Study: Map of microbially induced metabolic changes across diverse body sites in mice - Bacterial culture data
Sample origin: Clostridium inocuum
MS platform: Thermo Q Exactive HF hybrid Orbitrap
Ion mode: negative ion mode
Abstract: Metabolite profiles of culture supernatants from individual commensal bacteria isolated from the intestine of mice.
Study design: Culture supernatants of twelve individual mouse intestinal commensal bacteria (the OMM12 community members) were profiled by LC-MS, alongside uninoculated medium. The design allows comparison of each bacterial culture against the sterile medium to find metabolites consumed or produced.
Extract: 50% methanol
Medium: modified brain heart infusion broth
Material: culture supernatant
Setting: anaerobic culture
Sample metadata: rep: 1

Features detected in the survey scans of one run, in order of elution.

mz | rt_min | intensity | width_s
246.846 | 0.59 | 5.4e4 | 5
158.081 | 0.59 | 2.5e4 | 6
137.035 | 0.59 | 2.4e4 | 7
209.833 | 0.59 | 2.3e4 | 6
116.035 | 0.59 | 2.1e4 | 5
136.051 | 0.59 | 2.1e4 | 8
215.867 | 0.59 | 1.9e4 | 5
248.843 | 0.59 | 1.8e4 | 5
254.878 | 0.59 | 1.7e4 | 6
101.924 | 0.59 | 1.7e4 | 5
144.066 | 0.59 | 1.5e4 | 5
217.864 | 0.59 | 1.4e4 | 6
428.184 | 0.59 | 1.3e4 | 5
136.909 | 0.59 | 1.2e4 | 5
104.953 | 0.59 | 1.2e4 | 5
92.928 | 0.59 | 1.1e4 | 4
256.875 | 0.59 | 1.1e4 | 5
142.050 | 0.59 | 1.1e4 | 6
161.849 | 0.59 | 1.0e4 | 7
205.839 | 0.60 | 7.5e4 | 7
125.873 | 0.60 | 2.6e4 | 10
127.870 | 0.60 | 1.3e4 | 8
215.885 | 0.62 | 2.0e4 | 10
196.810 | 0.62 | 1.2e4 | 10
220.813 | 0.62 | 1.1e4 | 6
297.732 | 0.63 | 6.5e4 | 5
295.735 | 0.63 | 4.9e4 | 5
156.012 | 0.63 | 2.2e4 | 5
269.836 | 0.63 | 1.7e4 | 6
271.833 | 0.63 | 1.5e4 | 7
293.781 | 0.64 | 2.8e4 | 4
261.774 | 0.64 | 9.7e3 | 5
263.771 | 0.64 | 9.6e3 | 9
155.865 | 0.65 | 3.5e4 | 10
167.836 | 0.65 | 3.0e4 | 7
230.868 | 0.65 | 2.6e4 | 5
291.784 | 0.65 | 2.4e4 | 5
169.833 | 0.65 | 2.4e4 | 7
131.944 | 0.65 | 2.1e4 | 8
310.840 | 0.65 | 1.9e4 | 9
298.855 | 0.65 | 1.5e4 | 4
169.834 | 0.65 | 1.2e4 | 5
171.831 | 0.65 | 1.1e4 | 7
128.949 | 0.65 | 9.6e3 | 8
153.868 | 0.67 | 6.2e4 | 10
121.029 | 0.67 | 4.2e4 | 4
159.011 | 0.67 | 2.0e4 | 2
314.833 | 0.67 | 9.8e3 | 7
228.123 | 0.68 | 5.0e4 | 2
166.050 | 0.68 | 4.3e4 | 4
228.159 | 0.68 | 3.2e4 | 5
141.019 | 0.68 | 2.4e4 | 3
138.019 | 0.68 | 2.1e4 | 3
431.182 | 0.68 | 1.8e4 | 2
112.040 | 0.68 | 1.3e4 | 3
123.008 | 0.68 | 1.1e4 | 4
100.926 | 0.69 | 5.7e4 | 3
135.894 | 0.69 | 5.0e4 | 8
157.011 | 0.69 | 4.4e4 | 3
152.035 | 0.69 | 4.2e4 | 2
84.009 | 0.69 | 4.2e4 | 3
192.928 | 0.69 | 3.6e4 | 3
102.956 | 0.69 | 3.2e4 | 4
146.923 | 0.69 | 3.1e4 | 3
139.944 | 0.69 | 2.8e4 | 3
184.934 | 0.69 | 2.2e4 | 3
84.990 | 0.69 | 2.0e4 | 3
132.900 | 0.69 | 1.9e4 | 14
195.113 | 0.69 | 1.8e4 | 7
214.086 | 0.69 | 1.7e4 | 3
88.988 | 0.69 | 1.5e4 | 4
137.891 | 0.69 | 1.4e4 | 8
169.863 | 0.69 | 1.2e4 | 3
159.065 | 0.69 | 1.2e4 | 3
180.972 | 0.69 | 1.2e4 | 3
148.918 | 0.69 | 1.1e4 | 2
194.923 | 0.69 | 1.1e4 | 3
251.920 | 0.69 | 1.1e4 | 3
150.889 | 0.69 | 9.7e3 | 4
140.035 | 0.70 | 1.0e5 | 3
136.040 | 0.70 | 9.7e4 | 4
201.801 | 0.70 | 8.7e4 | 9
187.097 | 0.70 | 5.2e4 | 3
313.835 | 0.70 | 5.0e4 | 8
110.035 | 0.70 | 4.3e4 | 4
174.055 | 0.70 | 3.7e4 | 2
193.815 | 0.70 | 3.7e4 | 10
213.888 | 0.70 | 3.4e4 | 10
145.050 | 0.70 | 3.2e4 | 3
146.927 | 0.70 | 2.6e4 | 4
160.841 | 0.70 | 2.5e4 | 10
162.838 | 0.70 | 2.1e4 | 12
133.014 | 0.70 | 1.7e4 | 3
229.097 | 0.70 | 1.4e4 | 3
180.066 | 0.70 | 1.4e4 | 3
191.019 | 0.70 | 1.3e4 | 4
92.928 | 0.70 | 1.1e4 | 3
186.076 | 0.70 | 1.0e4 | 3
125.928 | 0.72 | 9.1e4 | 3
182.988 | 0.72 | 6.3e4 | 3
100.952 | 0.72 | 4.5e4 | 2
253.793 | 0.72 | 4.4e4 | 7
100.926 | 0.72 | 3.2e4 | 3
100.915 | 0.72 | 3.1e4 | 5
139.001 | 0.72 | 3.0e4 | 4
329.232 | 0.72 | 2.8e4 | 5
141.020 | 0.72 | 2.7e4 | 3
115.943 | 0.72 | 2.7e4 | 4
128.928 | 0.72 | 2.6e4 | 4
255.790 | 0.72 | 2.1e4 | 8
144.955 | 0.72 | 1.9e4 | 4
228.993 | 0.72 | 1.8e4 | 3
386.170 | 0.72 | 1.4e4 | 4
255.821 | 0.72 | 1.4e4 | 9
257.818 | 0.72 | 1.3e4 | 9
202.881 | 0.72 | 1.3e4 | 4
340.165 | 0.72 | 1.2e4 | 4
176.071 | 0.72 | 1.2e4 | 3
236.816 | 0.73 | 9.9e4 | 4
235.819 | 0.73 | 7.4e4 | 4
199.850 | 0.73 | 4.8e4 | 13
334.744 | 0.73 | 3.8e4 | 3
232.824 | 0.73 | 3.6e4 | 4
242.853 | 0.73 | 1.9e4 | 5
219.832 | 0.73 | 1.2e4 | 4
290.852 | 0.73 | 1.1e4 | 5
100.940 | 0.73 | 1.1e4 | 4
177.040 | 0.73 | 1.0e4 | 4
269.787 | 0.73 | 1.0e4 | 4
218.824 | 0.73 | 9.9e3 | 4
187.941 | 0.74 | 8.5e4 | 7
198.863 | 0.74 | 7.9e4 | 4
94.004 | 0.74 | 7.7e4 | 6
194.905 | 0.74 | 5.3e4 | 4
245.848 | 0.74 | 5.3e4 | 4
273.901 | 0.74 | 4.6e4 | 3
232.931 | 0.74 | 4.3e4 | 7
202.856 | 0.74 | 3.9e4 | 4
100.945 | 0.74 | 3.7e4 | 3
176.874 | 0.74 | 2.4e4 | 4
229.936 | 0.74 | 2.2e4 | 7
230.868 | 0.74 | 2.2e4 | 7
307.879 | 0.74 | 2.0e4 | 4
300.782 | 0.74 | 1.9e4 | 4
141.923 | 0.74 | 1.7e4 | 5
294.829 | 0.74 | 1.6e4 | 7
218.816 | 0.74 | 1.6e4 | 4
131.944 | 0.74 | 1.2e4 | 4
415.694 | 0.74 | 1.1e4 | 6
107.993 | 0.74 | 1.1e4 | 3
397.705 | 0.74 | 9.7e3 | 5
114.934 | 0.75 | 9.1e4 | 6
399.699 | 0.75 | 4.8e4 | 5
416.702 | 0.75 | 2.9e4 | 5
400.700 | 0.75 | 2.2e4 | 5
180.890 | 0.75 | 1.5e4 | 4
328.777 | 0.75 | 1.0e4 | 5
169.904 | 0.75 | 1.0e4 | 3
158.900 | 0.75 | 9.7e3 | 7
499.624 | 0.75 | 9.6e3 | 3
257.855 | 0.75 | 9.6e3 | 5
226.829 | 0.77 | 4.1e4 | 5
186.924 | 0.77 | 2.0e4 | 5
140.931 | 0.77 | 1.8e4 | 4
316.777 | 0.78 | 4.9e4 | 5
57.975 | 0.78 | 1.7e4 | 5
275.832 | 0.79 | 9.3e4 | 5
185.895 | 0.79 | 4.4e4 | 4
277.830 | 0.79 | 4.0e4 | 4
137.904 | 0.79 | 3.6e4 | 4
185.894 | 0.79 | 2.8e4 | 4
217.853 | 0.79 | 2.6e4 | 6
234.927 | 0.79 | 2.5e4 | 3
139.903 | 0.79 | 1.7e4 | 4
299.775 | 0.79 | 1.6e4 | 7
187.892 | 0.79 | 1.5e4 | 4
214.858 | 0.79 | 1.3e4 | 6
100.926 | 0.79 | 1.0e4 | 5
235.895 | 0.79 | 9.7e3 | 6
244.003 | 0.80 | 9.0e4 | 3
178.880 | 0.80 | 7.0e4 | 4
206.903 | 0.80 | 4.2e4 | 4
180.878 | 0.80 | 3.1e4 | 3
121.913 | 0.80 | 3.0e4 | 3
190.841 | 0.80 | 1.9e4 | 3
93.009 | 0.80 | 1.8e4 | 6
234.831 | 0.80 | 1.7e4 | 3
98.906 | 0.80 | 1.5e4 | 4
161.913 | 0.80 | 1.5e4 | 4
160.911 | 0.80 | 1.4e4 | 3
154.980 | 0.80 | 9.9e3 | 3
224.802 | 0.82 | 8.9e4 | 5
61.988 | 0.82 | 7.6e4 | 7
108.935 | 0.82 | 7.4e4 | 5
138.019 | 0.82 | 5.1e4 | 3
249.807 | 0.82 | 5.1e4 | 5
157.871 | 0.82 | 4.5e4 | 4
157.870 | 0.82 | 3.4e4 | 4
110.933 | 0.82 | 3.2e4 | 5
151.947 | 0.82 | 3.1e4 | 4
